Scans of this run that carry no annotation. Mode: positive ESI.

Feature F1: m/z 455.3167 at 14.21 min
**+++ (above 50% of base peak)** 324.2705; 396.3513
**++ (15-50%)** 325.2826; 350.3850; 382.2924; 397.2900
**+ (below 15%)** 131.0745; 200.1578; 239.1693; 296.2723; 297.3312; 322.2914; 323.2980; 326.2214; 327.2111; 337.2368; 342.7095; 351.3481; 352.3045; 393.2427; 395.3018; 410.2521; 411.1732; 421.2905; 435.4146; 436.4194; 437.0549; 437.3383

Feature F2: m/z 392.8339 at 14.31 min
**+++ (above 50% of base peak)** 149.0083; 279.0030
**++ (15-50%)** 149.9961; 166.9861
**+ (below 15%)** 113.0388; 151.0182; 167.9822; 259.7411; 260.1436; 260.7673; 261.8236; 268.1347; 269.0789; 280.0045; 281.1461; 281.3056; 328.0870; 333.3819; 373.9846

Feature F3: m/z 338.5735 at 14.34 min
**+++ (above 50% of base peak)** 303.2736; 321.2943
**++ (15-50%)** 322.2704
**+ (below 15%)** 107.1459; 109.1388; 111.1231; 121.1483; 125.1358; 128.1142; 135.1550; 139.1687; 149.0974; 151.1382; 165.1111; 170.0822; 177.1234; 191.2018; 205.1650; 212.2227; 219.1930; 226.1928; 233.1714; 240.1969; 247.1939; 254.2239; 268.1896; 282.2813; 304.2694

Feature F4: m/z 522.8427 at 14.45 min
**+++ (above 50% of base peak)** 270.3038; 298.3286
**++ (15-50%)** 271.3055; 299.3448
**+ (below 15%)** 177.1156; 268.3257; 269.2717; 283.1764; 296.2701; 297.2766; 298.8014; 315.2093; 342.9908; 346.6783; 401.8344; 413.3030; 420.4281; 437.1478; 448.3350; 452.3347; 477.5365; 478.1465; 480.2719; 482.8692; 494.2409; 503.3577; 504.3985; 506.3642

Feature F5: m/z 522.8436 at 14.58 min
**+++ (above 50% of base peak)** 270.3130; 298.3133
**++ (15-50%)** 465.2738
**+ (below 15%)** 239.0740; 268.2491; 271.2972; 297.0585; 297.2791; 353.3022; 361.2711; 370.1612; 380.3784; 407.2184; 410.3250; 441.2405; 462.2443; 463.2105; 476.2930; 477.2227; 493.0251; 496.3297; 503.3502; 503.8819; 504.3184; 504.9755; 505.3341; 506.3095; 509.9222

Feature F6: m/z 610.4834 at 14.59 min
**+++ (above 50% of base peak)** 355.0015
**++ (15-50%)** 268.9394; 355.9732
**+ (below 15%)** 269.8977; 270.8901; 284.9314; 357.0036; 414.9716; 535.3907; 593.2097; 594.3074

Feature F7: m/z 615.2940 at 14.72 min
**+++ (above 50% of base peak)** 557.4209; 595.3864; 596.3557
**++ (15-50%)** 358.9929; 371.1662; 597.3247; 613.3939
**+ (below 15%)** 255.0730; 261.0880; 270.9720; 335.2171; 355.9614; 356.6967; 356.9796; 357.9683; 415.1462; 530.8509; 542.3588; 558.4015; 559.3541; 560.4515; 571.3210; 577.5016; 578.4224; 579.1906; 598.3349; 598.5197; 599.4214

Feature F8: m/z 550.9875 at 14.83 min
**+++ (above 50% of base peak)** 298.2975; 535.2957
**+ (below 15%)** 177.0813; 283.0723; 296.3197; 299.2476; 300.3736; 303.0843; 340.7430; 341.2785; 357.1800; 385.2392; 425.2303; 447.3241; 449.1664; 463.2979; 465.1431; 465.4380; 491.2252; 505.1479; 506.1832; 507.2920; 531.3068; 533.2380; 534.3677; 534.6816

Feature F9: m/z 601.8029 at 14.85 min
**+++ (above 50% of base peak)** 263.1157; 265.1905; 362.3235; 380.3958; 415.1756; 463.2416; 475.1828; 476.0737; 499.2577; 582.3420
**++ (15-50%)** 249.0844; 330.0701; 344.3655; 392.2093; 405.0847; 451.2405; 456.4908; 459.2119; 460.3667; 486.4102; 489.1903; 527.3809; 533.3477; 545.3380; 555.3329; 584.3052; 585.1830; 589.3031

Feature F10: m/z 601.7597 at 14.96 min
**+++ (above 50% of base peak)** 582.4294
**++ (15-50%)** 199.0585; 203.0843; 213.1156; 252.0972; 265.1266; 293.0779; 297.1692; 301.0900; 321.2869; 324.3232; 362.2537; 380.3431; 381.3864; 415.1065; 443.2447; 481.2862; 503.4300; 513.2224; 555.2916; 557.2640; 564.2598; 565.3627; 583.2890; 584.2649; 584.4806; 585.4224; 592.8031

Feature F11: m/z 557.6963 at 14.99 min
**+++ (above 50% of base peak)** 371.1636; 538.9808; 540.3591
**++ (15-50%)** 231.0959; 283.3218; 371.9712; 373.1952; 513.3427; 516.0604; 521.1851; 522.3003; 526.0156; 528.5137; 538.1611; 539.2532; 541.3992
**+ (below 15%)** 246.9905; 282.9599; 314.2362; 337.0356; 372.2034; 405.9937; 411.3043; 444.3467; 471.1492; 526.9791; 539.4762; 548.2767

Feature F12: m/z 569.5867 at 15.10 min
**+++ (above 50% of base peak)** 313.1357
**++ (15-50%)** 255.1136; 271.0989; 314.1427; 513.1230
**+ (below 15%)** 256.0678; 257.0286; 272.1176; 283.1861; 311.2361; 312.2746; 315.0519; 321.2238; 324.3352; 327.1517; 371.1730; 401.0906; 413.1118; 453.2097; 457.0828; 458.1449; 469.0355; 514.2006; 525.3336; 535.3143; 543.1093; 553.3669; 555.9518

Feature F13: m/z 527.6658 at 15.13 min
**+++ (above 50% of base peak)** 327.1594
**++ (15-50%)** 255.1022; 256.1279; 270.1759; 283.1778; 328.1653; 508.3612; 509.2341; 510.2672
**+ (below 15%)** 197.1361; 205.0472; 249.0842; 276.1157; 399.1744; 450.2821; 453.4972; 457.4855; 460.3694; 463.1705; 481.3167; 483.2088; 487.3704; 487.5866; 492.4224; 493.1131; 494.1970; 498.3684; 511.3915

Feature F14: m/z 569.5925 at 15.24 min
**+++ (above 50% of base peak)** 313.1543
**++ (15-50%)** 255.1145; 271.0792; 324.2795; 457.0901; 513.1060
**+ (below 15%)** 249.2275; 257.1404; 284.2417; 311.1807; 312.2508; 314.1192; 325.2564; 327.2484; 371.1881; 377.2396; 395.4117; 401.0689; 413.0935; 469.2062; 510.4667; 511.3362; 513.3340; 514.1039; 535.3323; 552.3754; 553.4258; 558.8970

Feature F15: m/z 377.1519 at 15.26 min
**+++ (above 50% of base peak)** 251.1627; 293.1742
**++ (15-50%)** 249.1306; 252.1983; 253.1628; 294.1987; 307.1994
**+ (below 15%)** 155.0831; 157.1182; 183.1264; 195.0815; 197.1170; 199.1699; 209.1123; 211.1558; 213.1406; 223.1128; 225.1328; 227.1753; 237.1133; 239.1328; 254.1937; 269.1954; 279.1579; 283.1945; 297.2007; 305.1977; 335.1492

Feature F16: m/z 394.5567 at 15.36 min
**+++ (above 50% of base peak)** 134.1118
**++ (15-50%)** 322.2239; 323.2355
**+ (below 15%)** 135.0710; 252.1579; 282.1990; 308.2105; 324.2202

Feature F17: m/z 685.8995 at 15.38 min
**+++ (above 50% of base peak)** 515.2380; 681.3164
**++ (15-50%)** 356.9907; 371.1181; 376.1781; 405.1048; 415.0542; 428.9324; 429.2821; 429.9854; 444.2180; 450.0844; 488.3029; 513.3331; 542.6786; 580.3657; 597.2559; 611.2676; 619.3899; 640.3628; 641.2415; 660.2415; 666.2502; 668.3781; 679.3087; 680.9594; 681.6252; 682.4308

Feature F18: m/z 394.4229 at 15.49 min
**+++ (above 50% of base peak)** 134.0985; 268.1503
**++ (15-50%)** 267.1432; 269.1354; 322.2504; 323.2392
**+ (below 15%)** 133.0978; 135.0432; 185.1147; 199.1075; 210.1428; 211.0769; 239.1075; 251.2306; 252.1396; 253.2198; 270.1579; 282.1960; 283.1540; 291.0833; 308.2369; 309.0823; 324.1756; 335.2367; 336.2761; 337.2289; 376.3276; 377.2631

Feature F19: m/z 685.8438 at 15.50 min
**+++ (above 50% of base peak)** 515.3248
**++ (15-50%)** 515.7457; 600.1597; 655.4280
**+ (below 15%)** 214.1157; 265.1468; 405.1720; 413.1780; 495.4581; 516.1586; 549.2725; 549.7719; 641.3026; 653.5195; 668.3008; 675.4921

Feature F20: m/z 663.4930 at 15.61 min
**+++ (above 50% of base peak)** 551.2856; 607.2705
**++ (15-50%)** 495.2250; 496.1871; 552.2379; 608.2562
**+ (below 15%)** 336.1072; 337.1431; 490.2716; 497.2140; 549.2877; 552.9551; 608.8649

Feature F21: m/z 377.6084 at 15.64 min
**+++ (above 50% of base peak)** 293.1301
**++ (15-50%)** 251.1012; 252.0806; 253.1734; 294.1325; 297.2326
**+ (below 15%)** 150.9110; 155.0779; 157.0241; 171.1215; 183.1017; 185.0542; 195.0148; 197.1012; 209.0787; 211.1415; 213.1614; 223.1163; 225.1541; 227.1423; 265.1369; 269.1831; 279.1321; 280.2215; 283.1849; 295.2046; 307.2172; 358.8755

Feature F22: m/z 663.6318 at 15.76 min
**+++ (above 50% of base peak)** 551.2380; 607.2723
**++ (15-50%)** 495.2564; 496.2211; 552.2380; 608.2603
**+ (below 15%)** 336.1462; 337.1146; 354.1834; 449.2192; 489.2762; 490.2671; 497.2087; 549.2294; 553.2281

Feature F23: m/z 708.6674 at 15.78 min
**+++ (above 50% of base peak)** 663.3646
**++ (15-50%)** 607.2910; 608.2640; 664.3505
**+ (below 15%)** 551.2711; 607.8436; 639.4297; 667.2719

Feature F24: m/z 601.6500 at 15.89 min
**+++ (above 50% of base peak)** 349.1187
**++ (15-50%)** 350.1219; 459.3062
**+ (below 15%)** 179.1256; 199.1342; 263.1503; 283.3341; 346.1723; 380.4111; 381.3701; 385.3657; 428.3658; 447.3621; 460.1870; 487.3675; 501.2784; 504.3659; 515.1788; 526.4927; 544.3660; 545.3336; 547.4609; 557.2732; 565.3004; 572.5218; 574.5689; 583.4632; 599.4073

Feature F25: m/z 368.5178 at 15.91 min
**+++ (above 50% of base peak)** 130.1675; 312.3149
**++ (15-50%)** 313.2527
**+ (below 15%)** 130.9877; 190.0218; 225.2090; 226.1472; 243.0853; 256.1912; 268.1102; 273.1051; 285.0934; 296.1649; 298.8346; 302.2094; 349.1964; 350.0679

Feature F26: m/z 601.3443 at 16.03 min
**+++ (above 50% of base peak)** 599.3936
**++ (15-50%)** 349.1876
**+ (below 15%)** 219.1158; 275.2719; 306.2130; 324.3237; 325.2432; 337.2511; 375.2978; 380.2729; 415.1278; 415.3314; 416.1443; 418.3655; 446.2170; 459.2166; 459.3885; 461.2729; 471.1747; 527.3564; 545.3552; 557.4398; 564.3887; 574.5411; 574.7123; 581.4384; 582.4431; 583.2839

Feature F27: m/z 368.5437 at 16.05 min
**+++ (above 50% of base peak)** 130.1650; 350.2010
**++ (15-50%)** 200.0872; 215.9908; 223.0529; 275.1470; 283.1155; 285.1779; 295.0645; 296.3599; 298.0844; 312.2526; 322.2496; 323.1390; 344.2094; 351.3261
**+ (below 15%)** 133.1771; 176.1153; 199.0843; 202.2088; 255.0531; 269.1782; 298.3439; 310.9934; 313.2642; 326.2107; 348.9595; 349.2174

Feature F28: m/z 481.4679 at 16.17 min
**+++ (above 50% of base peak)** 283.1718; 355.1846; 465.2283
**++ (15-50%)** 239.0640; 309.8031; 325.1649; 356.1653; 368.3469; 396.0593; 408.3748; 422.2823; 437.4006; 458.1564; 459.1507; 459.7249; 461.2865; 462.4035; 463.3211; 464.2783
**+ (below 15%)** 272.1541; 284.2454; 303.1780; 352.2097; 354.0500; 382.3026; 413.7098; 435.2721; 467.0843

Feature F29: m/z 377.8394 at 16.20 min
**+++ (above 50% of base peak)** 293.1441
**++ (15-50%)** 142.0540; 155.0026; 171.0286; 183.1122; 195.0271; 197.0802; 213.0901; 223.1221; 225.1405; 251.0899; 253.1135; 292.1082; 294.1801; 307.1876
**+ (below 15%)** 122.1157; 157.0632; 159.1418; 169.0257; 188.1780; 199.1065; 251.2732; 254.0293; 269.1067; 283.2474; 335.2204; 358.6686; 361.0383

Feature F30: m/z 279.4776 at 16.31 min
**+++ (above 50% of base peak)** 109.0710; 121.0820; 135.0347; 149.0992; 191.0340; 208.0820; 209.0966
**++ (15-50%)** 115.0309; 119.1273; 123.1058; 127.9906; 131.0054; 137.0806; 137.9896; 161.1035; 163.0759; 167.0139; 173.0702; 176.0915; 177.0726; 204.8424; 205.1828; 214.0840; 222.1468; 264.1357
**+ (below 15%)** 156.1131; 187.0794; 256.9909

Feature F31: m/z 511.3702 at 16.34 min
**+++ (above 50% of base peak)** 283.1943; 327.0973
**++ (15-50%)** 256.1954; 284.1732; 324.2239; 341.1027; 350.3358; 365.3307; 368.3094; 436.4265; 438.3630; 440.3022; 441.2779; 464.2351; 476.1329; 493.2410; 494.3200; 495.2777
**+ (below 15%)** 215.1321; 299.0218; 311.1545; 343.1662; 369.3072; 377.2507; 422.3363; 439.2021; 492.2849; 492.9512

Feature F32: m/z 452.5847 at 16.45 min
**+++ (above 50% of base peak)** 380.3723
**++ (15-50%)** 338.3038; 381.3668
**+ (below 15%)** 239.1023; 308.3281; 310.3672; 339.2836; 382.3470; 435.1614

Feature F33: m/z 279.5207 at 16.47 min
**+++ (above 50% of base peak)** 208.0616
**++ (15-50%)** 121.0995; 135.0851; 149.0612; 161.1416; 163.0501; 166.9329; 169.0199; 173.0645; 177.0215; 191.0549; 207.0978; 209.1193
**+ (below 15%)** 108.9757; 114.9904; 117.0218; 124.1395; 131.0745; 145.0805; 160.1158; 178.0596; 180.9976; 187.0271; 195.0273; 205.1445; 217.0654; 219.0388; 227.9281

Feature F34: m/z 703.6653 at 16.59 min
**+++ (above 50% of base peak)** 419.1001; 569.2443; 570.3618; 577.2576
**++ (15-50%)** 263.1033; 284.9385; 350.1271; 350.3448; 368.0420; 477.2165; 519.2418; 563.2095; 571.2361; 692.6784; 695.8032
**+ (below 15%)** 378.1153; 393.1160; 409.3031; 418.8679; 420.1303; 420.3045; 476.9836; 525.3031; 535.3361; 536.6478; 672.3655; 681.2439; 685.2029

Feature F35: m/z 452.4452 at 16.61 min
**+++ (above 50% of base peak)** 338.3322; 380.3434
**++ (15-50%)** 239.0692; 339.3123; 381.2930
**+ (below 15%)** 133.0299; 195.0119; 244.1955; 261.1392; 271.1469; 277.2043; 295.0540; 298.1468; 333.6512; 346.1156; 353.9418; 369.2150; 380.6967; 392.1825; 393.2917; 401.3056; 407.2015; 408.4074; 410.6784; 434.3821; 435.0410; 435.2977; 436.4034

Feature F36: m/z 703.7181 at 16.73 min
**+++ (above 50% of base peak)** 350.1025; 577.2114
**++ (15-50%)** 232.0436; 315.8034; 339.1320; 340.2597; 419.1265; 422.2718; 478.3057; 533.1792; 564.2750; 569.2571; 578.3209; 585.7728; 639.9929; 640.3389; 650.2420
**+ (below 15%)** 228.0219; 232.9906; 311.0533; 477.1591; 556.5145; 562.1475; 577.3893; 581.1468; 633.0851; 649.4627; 684.4153

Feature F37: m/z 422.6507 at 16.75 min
**+++ (above 50% of base peak)** 336.2287
**++ (15-50%)** 134.0891; 337.2416
**+ (below 15%)** 148.1048; 195.0585; 296.2257; 322.2422; 323.1932; 338.2337; 350.2272; 351.2403; 364.2776; 377.1483; 378.2461; 402.6912

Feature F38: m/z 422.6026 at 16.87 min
**+++ (above 50% of base peak)** 336.2162
**++ (15-50%)** 337.2281
**+ (below 15%)** 134.1246; 148.0920; 162.1021; 195.0320; 296.1102; 322.2549; 323.2709; 324.2268; 338.1534; 350.2721; 351.2175; 364.3572; 377.2095

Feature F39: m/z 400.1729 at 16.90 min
**+++ (above 50% of base peak)** 147.0567
**+ (below 15%)** 117.0738; 121.0674; 129.0876; 134.1407; 147.9988; 149.0969; 161.0219; 164.0461; 168.0220; 199.0264; 217.0861; 271.1158; 296.2679; 297.1491; 300.1547; 300.9725; 312.2845; 327.2523; 354.1498; 355.1409; 375.0474; 380.2193; 381.9812; 383.0969; 390.2718; 390.8663; 398.2670

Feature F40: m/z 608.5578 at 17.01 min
**+++ (above 50% of base peak)** 354.9923
**++ (15-50%)** 268.8880; 269.0529; 284.9583; 496.2225; 503.2418; 552.1599; 561.6028; 577.2881; 589.4401; 590.2808; 590.4932
**+ (below 15%)** 227.0844; 254.9832; 256.1154; 309.1161; 310.2177; 317.2406; 372.9045; 385.9907; 407.3030; 431.4301; 473.3659; 529.3663; 571.3658; 591.1792; 591.4479; 606.3762

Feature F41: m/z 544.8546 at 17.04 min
**+++ (above 50% of base peak)** 326.3093
**++ (15-50%)** 191.1586; 308.2650; 526.4583; 527.4099
**+ (below 15%)** 163.1801; 192.0940; 213.2283; 219.1357; 265.1042; 296.2507; 327.3472; 335.1715; 338.2699; 347.1374; 349.1340; 354.2484; 357.2418; 372.2655; 377.2009; 415.4592; 420.2845; 486.1518; 495.3031; 500.0749; 501.3603; 528.4142; 529.2921

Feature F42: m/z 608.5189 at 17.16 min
**+++ (above 50% of base peak)** 354.9700
**++ (15-50%)** 590.4323
**+ (below 15%)** 268.8787; 296.2749; 312.1399; 323.0854; 368.2094; 372.9282; 422.4646; 441.1469; 490.1510; 522.3031; 523.3949; 523.9908; 547.2180; 551.2035; 560.8662; 561.1907; 561.5560; 577.4089; 579.1467; 580.2672; 589.1416; 589.3394; 590.2170; 590.6145; 591.5685; 592.2740

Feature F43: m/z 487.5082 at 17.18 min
**+++ (above 50% of base peak)** 305.0793; 441.2927; 471.2553
**++ (15-50%)** 164.9911; 208.1838; 244.1072; 265.1972; 288.1216; 290.1158; 297.2407; 315.1485; 344.2032; 397.4347; 402.2909; 413.1897; 415.1289; 423.9594; 443.3624; 445.7841; 447.0891; 451.3350; 468.4929; 469.2424; 470.1552; 472.1877
**+ (below 15%)** 178.1469; 231.1122; 306.0375

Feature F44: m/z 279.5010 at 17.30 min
**+++ (above 50% of base peak)** 208.0279; 209.0523
**++ (15-50%)** 107.1335; 121.0817; 145.0221; 148.9325; 149.1737; 177.0179; 180.0980; 206.9125; 247.1541; 249.0343
**+ (below 15%)** 109.0086; 116.0761; 122.1109; 135.0588; 146.9283; 150.0843; 158.0531; 161.0832; 163.0240; 169.0609; 173.1180; 181.1081; 218.1472; 219.0914; 261.1157; 263.1923

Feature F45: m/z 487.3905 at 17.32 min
**+++ (above 50% of base peak)** 305.1655; 469.2668
**++ (15-50%)** 177.0664; 191.0952; 223.1659; 244.2426; 260.2718; 264.9682; 283.3029; 291.3035; 293.0034; 303.0716; 304.0967; 306.0839; 345.2312; 355.2045; 357.2405; 360.1786; 380.3969; 429.2884; 441.3761; 442.3332; 444.7534; 465.8004; 468.3165; 470.3828; 471.2165; 478.2102

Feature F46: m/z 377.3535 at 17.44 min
**+++ (above 50% of base peak)** 293.1549
**++ (15-50%)** 251.1523; 253.1273; 294.1957; 307.1898
**+ (below 15%)** 157.0739; 171.0881; 183.0870; 185.0882; 195.0728; 197.1396; 199.0928; 209.1303; 211.1172; 213.1078; 225.0816; 227.1134; 237.2225; 249.1141; 252.1426; 269.1968; 279.2261; 283.2162; 297.1855; 308.2415; 311.2123; 321.2902; 335.2287

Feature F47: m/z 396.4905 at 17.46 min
**+++ (above 50% of base peak)** 311.1913; 340.3898; 377.1938; 378.2412
**++ (15-50%)** 130.1277; 135.0667; 269.0243; 271.1818; 283.1950; 293.1660; 298.1159; 312.1597; 323.2805; 324.0917; 325.0632; 341.2791; 350.0693; 351.3357; 353.4217; 372.2756; 373.4450
**+ (below 15%)** 134.1283; 215.1047; 268.0787; 269.1808; 307.1755; 361.3655; 375.9599

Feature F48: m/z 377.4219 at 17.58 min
**+++ (above 50% of base peak)** 293.1804
**++ (15-50%)** 183.1040; 227.1639; 251.1291; 253.1143; 283.2502; 307.2032
**+ (below 15%)** 171.1405; 195.0326; 197.0533; 199.1256; 209.0767; 211.1250; 213.1234; 225.0655; 237.0995; 252.1405; 265.1035; 269.2307; 279.1967; 284.1605; 292.0987; 294.1326; 295.2570; 297.1881; 311.1903; 335.0958; 335.2991

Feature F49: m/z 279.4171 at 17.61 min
**+++ (above 50% of base peak)** 208.0260
**++ (15-50%)** 121.0315; 131.1031; 135.1348; 148.9538; 159.0676; 163.0035; 176.9957; 180.1468; 181.0998; 191.0263; 207.1168; 208.9959; 217.0437; 219.0945
**+ (below 15%)** 118.9367; 123.1011; 125.1467; 145.0608; 150.0801; 150.8991; 167.0536; 182.0701; 187.0313; 205.0368; 234.2533; 235.0226; 264.3029

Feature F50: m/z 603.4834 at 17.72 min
**+++ (above 50% of base peak)** 265.2509; 266.2711; 546.4211
**++ (15-50%)** 247.1667; 339.1637; 383.2803; 457.1857; 520.1161; 529.5165; 557.3517; 561.2191; 564.9594; 587.2405
**+ (below 15%)** 233.1778; 340.1857; 462.2994; 465.3000; 503.4518; 508.4413; 516.3969; 523.7719; 528.7899; 534.4016; 558.0469; 558.5316; 559.4382; 578.4337; 593.3652

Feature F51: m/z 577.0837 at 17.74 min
**+++ (above 50% of base peak)** 575.3214
**++ (15-50%)** 263.2113; 265.2173; 393.1341; 558.4578; 575.5182
**+ (below 15%)** 195.0247; 201.1412; 219.2485; 239.0804; 295.3622; 310.1993; 313.2029; 319.2456; 339.3151; 341.2593; 376.3343; 405.2289; 501.3645; 503.5022; 515.3970; 547.9106; 559.1891; 559.5592; 560.2626; 566.2112; 566.5591; 567.0171

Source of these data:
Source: Fungi
Mass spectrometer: amaZon X
Preparation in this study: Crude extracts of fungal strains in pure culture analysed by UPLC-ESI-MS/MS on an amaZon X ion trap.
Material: crude extract of pure fungal culture
Method: UPLC-ESI-MS/MS, amaZon X
Setting: root endosphere isolate
Project: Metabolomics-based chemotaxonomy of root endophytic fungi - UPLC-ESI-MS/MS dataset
